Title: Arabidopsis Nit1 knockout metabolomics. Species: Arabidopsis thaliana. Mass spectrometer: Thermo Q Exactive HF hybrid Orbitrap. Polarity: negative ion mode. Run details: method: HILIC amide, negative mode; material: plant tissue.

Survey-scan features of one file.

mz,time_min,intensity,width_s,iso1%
667.1272,9.75,3.1e6,2,22
593.0900,9.75,1.8e6,2,18
114.9318,9.75,1.4e6,3,-
83.2645,9.75,5.0e5,2,-
555.0975,9.75,3.5e5,2,-
447.0042,9.76,2.4e6,2,-
372.9672,9.76,6.4e5,2,-
469.0330,9.76,4.1e5,2,-
334.9751,9.77,4.8e6,2,9
322.9751,9.77,1.2e6,2,-
375.0176,9.77,1.1e6,2,10
113.9355,9.77,6.7e5,2,-
308.9959,9.77,4.4e5,2,-
418.9899,9.77,2.9e5,2,-
269.0547,9.80,4.4e6,3,8
643.1740,9.80,5.1e5,3,21
221.0599,9.80,3.8e5,2,-
261.0730,9.83,2.4e6,4,10
606.0756,9.83,2.0e6,2,20
132.0292,9.83,1.0e6,5,-
115.0025,9.83,1.0e6,5,-
135.0288,9.83,7.6e5,4,-
134.0165,9.83,6.7e5,2,-
146.9650,9.83,4.7e5,4,-
260.1254,9.83,1.3e6,2,-
184.9850,9.83,1.3e6,2,3
302.1361,9.83,5.6e5,6,14
288.1317,9.83,3.4e5,2,-
293.0518,9.83,2.8e5,3,-
318.9979,9.84,2.6e6,1,-
289.1157,9.84,1.3e6,2,-
359.0404,9.84,1.0e6,2,-
356.9901,9.84,4.0e5,2,-
95.8029,9.86,5.0e5,4,-
485.0509,9.86,3.3e5,2,-
198.2939,9.86,2.9e5,4,-
191.6443,9.86,2.8e5,5,-
195.9264,9.87,4.6e6,4,-
97.9582,9.87,4.1e6,4,-
79.9559,9.87,8.5e5,4,-
